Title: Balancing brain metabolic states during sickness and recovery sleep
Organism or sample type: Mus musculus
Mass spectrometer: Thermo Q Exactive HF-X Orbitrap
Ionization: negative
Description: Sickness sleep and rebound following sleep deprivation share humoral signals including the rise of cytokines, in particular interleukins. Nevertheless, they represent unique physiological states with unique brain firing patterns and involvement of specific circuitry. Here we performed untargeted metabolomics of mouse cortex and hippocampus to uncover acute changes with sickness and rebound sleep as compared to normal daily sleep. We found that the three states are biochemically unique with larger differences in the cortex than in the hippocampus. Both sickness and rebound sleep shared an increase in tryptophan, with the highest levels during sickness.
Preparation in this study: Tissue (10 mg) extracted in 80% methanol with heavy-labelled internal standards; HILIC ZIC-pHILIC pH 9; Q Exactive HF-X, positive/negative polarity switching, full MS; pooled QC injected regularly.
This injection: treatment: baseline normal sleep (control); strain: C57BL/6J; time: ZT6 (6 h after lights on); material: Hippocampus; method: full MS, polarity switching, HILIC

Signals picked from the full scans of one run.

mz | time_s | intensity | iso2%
302.0992 | 534 | 4.7e5 | -
418.0687 | 535 | 1.3e6 | -
498.1033 | 535 | 4.2e5 | -
91.0219 | 536 | 4.7e6 | -
138.0194 | 536 | 3.5e6 | -
143.1076 | 536 | 3.2e6 | -
153.5323 | 536 | 2.0e6 | -
431.0907 | 536 | 1.6e6 | -
228.0988 | 536 | 1.3e6 | -
143.0460 | 536 | 1.0e6 | -
135.5405 | 536 | 7.9e5 | -
153.0667 | 536 | 5.9e5 | -
197.0566 | 536 | 5.8e5 | -
260.0885 | 536 | 5.1e5 | -
153.0330 | 536 | 4.9e5 | -
76.7707 | 536 | 4.6e5 | -
286.0598 | 536 | 3.6e5 | -
152.5188 | 536 | 3.2e5 | -
613.1604 | 537 | 3.6e6 | 8
76.5207 | 537 | 3.3e6 | -
288.0657 | 537 | 2.3e6 | -
254.0780 | 537 | 1.9e6 | -
210.0882 | 537 | 1.2e6 | -
969.1866 | 537 | 9.9e5 | -
129.5405 | 537 | 9.8e5 | -
177.0337 | 537 | 7.1e5 | -
99.0450 | 537 | 4.7e5 | -
307.6417 | 537 | 4.3e5 | -
304.5229 | 537 | 4.2e5 | -
179.0460 | 537 | 3.9e5 | -
166.0509 | 537 | 3.8e5 | -
171.0774 | 537 | 3.7e5 | -
152.5494 | 537 | 3.1e5 | -
76.5201 | 538 | 3.8e6 | -
307.0743 | 538 | 3.5e6 | -
145.0570 | 538 | 1.4e6 | -
160.0072 | 538 | 8.8e5 | -
388.0581 | 538 | 6.6e5 | -
257.0542 | 538 | 5.1e5 | -
126.0307 | 538 | 4.8e5 | -
408.0111 | 538 | 4.0e5 | -
227.0437 | 538 | 3.5e5 | -
324.0930 | 538 | 3.2e5 | -
306.1216 | 539 | 1.9e6 | -
218.0667 | 539 | 8.4e5 | -
808.1718 | 539 | 6.5e5 | -
306.0450 | 539 | 4.6e5 | -
109.0405 | 539 | 4.6e5 | -
635.1423 | 539 | 4.5e5 | -
167.0436 | 539 | 4.4e5 | -
115.0762 | 540 | 4.4e6 | -
101.0606 | 540 | 4.0e6 | -
306.0844 | 540 | 1.7e6 | -
291.1309 | 540 | 1.6e6 | -
125.0354 | 540 | 9.8e5 | -
107.0249 | 540 | 6.5e5 | -
185.0565 | 540 | 4.4e5 | -
145.5718 | 540 | 3.8e5 | -
144.5544 | 540 | 3.6e5 | -
84.0454 | 540 | 3.1e5 | -
101.0719 | 542 | 1.4e6 | -
121.0405 | 542 | 1.4e6 | -
281.0447 | 542 | 3.9e5 | -
86.9746 | 542 | 3.7e5 | -
146.0305 | 543 | 4.0e6 | -
146.0394 | 543 | 2.1e6 | -
328.0581 | 543 | 1.5e6 | -
146.0544 | 543 | 1.1e6 | -
146.0134 | 543 | 9.8e5 | -
145.0716 | 543 | 5.8e5 | -
174.8986 | 543 | 4.6e5 | -
482.0400 | 543 | 3.3e5 | -
170.0458 | 544 | 4.7e5 | -
113.0355 | 544 | 4.2e5 | -
348.0344 | 544 | 3.9e5 | -
410.0498 | 544 | 3.3e5 | -
131.0460 | 545 | 2.5e6 | -
341.1085 | 545 | 1.3e6 | -
145.5331 | 545 | 1.1e6 | -
146.5608 | 545 | 1.1e6 | -
144.0666 | 545 | 9.2e5 | -
263.0088 | 545 | 7.7e5 | -
103.0529 | 545 | 3.7e5 | -
174.9564 | 546 | 4.0e6 | -
293.0988 | 546 | 2.2e6 | 11
231.0619 | 546 | 1.5e6 | -
168.0276 | 546 | 7.5e5 | -
488.1618 | 546 | 7.2e5 | -
357.1333 | 546 | 5.9e5 | -
100.0403 | 546 | 4.5e5 | -
107.0663 | 546 | 3.5e5 | -
134.0490 | 546 | 3.3e5 | -
80.9746 | 547 | 3.7e6 | -
315.0807 | 547 | 2.7e6 | -
365.1350 | 547 | 1.3e6 | -
349.0183 | 547 | 1.2e6 | -
98.0246 | 547 | 7.3e5 | -
250.0193 | 547 | 5.4e5 | -
351.0140 | 547 | 4.9e5 | -
331.0546 | 547 | 4.2e5 | -
234.9232 | 547 | 3.8e5 | -
245.9709 | 547 | 3.3e5 | -
101.0606 | 548 | 3.5e6 | -
101.0242 | 548 | 1.5e6 | -
172.9006 | 548 | 6.6e5 | -
327.9966 | 548 | 3.4e5 | -
438.2089 | 548 | 3.2e5 | -
128.0392 | 548 | 3.1e5 | -
91.0219 | 549 | 4.3e6 | -
207.0144 | 549 | 4.6e5 | -
103.9988 | 549 | 3.9e5 | -
129.0322 | 549 | 3.2e5 | -
146.0323 | 551 | 4.5e6 | -
158.9517 | 551 | 4.0e6 | -
138.0195 | 551 | 3.4e6 | -
175.0438 | 551 | 3.3e6 | -
329.1116 | 551 | 1.5e6 | -
261.0726 | 551 | 1.4e6 | -
122.9851 | 551 | 1.0e6 | -
411.0936 | 551 | 8.1e5 | -
423.0907 | 551 | 7.6e5 | -
388.0583 | 551 | 6.8e5 | -
250.0096 | 551 | 6.7e5 | -
292.0622 | 551 | 6.7e5 | -
251.9732 | 551 | 4.5e5 | -
321.1299 | 551 | 3.6e5 | -
264.1088 | 551 | 3.2e5 | -
254.6976 | 552 | 9.1e5 | -
184.9383 | 552 | 7.7e5 | -
204.0511 | 552 | 7.1e5 | -
236.9292 | 552 | 5.9e5 | -
343.0568 | 552 | 3.5e5 | -
93.0344 | 553 | 3.2e6 | -
282.8899 | 553 | 5.2e5 | -
766.1079 | 553 | 5.2e5 | -
264.0405 | 554 | 3.9e6 | -
112.0515 | 554 | 2.9e6 | -
178.0539 | 554 | 2.6e6 | -
152.0116 | 554 | 2.0e6 | -
428.0043 | 554 | 1.3e6 | -
382.5500 | 554 | 1.1e6 | -
346.0223 | 554 | 9.3e5 | -
80.9691 | 554 | 5.2e5 | -
611.0707 | 554 | 4.3e5 | -
222.9232 | 555 | 4.4e6 | -
114.0194 | 555 | 2.4e6 | -
122.9851 | 555 | 2.0e6 | -
115.0035 | 555 | 1.9e6 | -
156.0300 | 555 | 1.7e6 | -
95.9617 | 555 | 1.6e6 | -
204.9126 | 555 | 1.6e6 | -
286.8945 | 555 | 1.5e6 | -
80.9803 | 555 | 8.6e5 | -
80.9760 | 555 | 8.0e5 | -
82.9788 | 555 | 7.0e5 | -
168.0429 | 555 | 3.6e5 | -
115.0763 | 556 | 4.2e6 | -
157.1232 | 556 | 4.1e6 | -
244.9384 | 556 | 1.6e6 | -
338.0044 | 556 | 3.3e5 | -
296.0302 | 557 | 1.8e6 | -
180.8996 | 557 | 1.1e6 | -
439.0884 | 557 | 7.7e5 | -
357.1066 | 557 | 7.5e5 | -
71.0137 | 557 | 5.2e5 | -
174.0265 | 558 | 2.5e6 | -
174.0499 | 558 | 1.6e6 | -
397.1141 | 558 | 7.2e5 | -
160.0613 | 559 | 1.7e6 | -
140.0116 | 559 | 8.7e5 | -
479.0962 | 559 | 6.3e5 | -
343.0908 | 559 | 5.3e5 | -
532.1547 | 559 | 5.3e5 | -
133.0608 | 559 | 5.0e5 | -
304.0161 | 559 | 3.2e5 | -
93.0344 | 561 | 3.4e6 | -
86.5166 | 561 | 2.5e6 | -
173.3736 | 561 | 1.6e6 | -
174.7112 | 561 | 1.6e6 | -
429.1040 | 561 | 1.1e6 | -
273.9658 | 561 | 7.9e5 | -
152.9956 | 561 | 6.2e5 | -
318.0122 | 561 | 4.6e5 | -
196.0226 | 561 | 4.3e5 | -
215.0456 | 561 | 3.9e5 | -
389.0964 | 562 | 1.7e6 | -
108.0423 | 562 | 6.9e5 | -
96.9930 | 562 | 6.1e5 | -
174.0553 | 563 | 1.8e6 | -
451.0857 | 563 | 6.4e5 | -
205.9602 | 563 | 5.2e5 | -
84.0454 | 563 | 4.8e5 | -
139.0229 | 563 | 4.2e5 | -
92.0474 | 563 | 3.5e5 | -
225.0991 | 564 | 4.0e6 | -
137.0405 | 564 | 3.7e6 | -
74.0246 | 564 | 3.2e6 | -
273.0379 | 564 | 2.7e6 | -
174.0526 | 564 | 2.3e6 | -
161.0453 | 564 | 6.7e5 | -
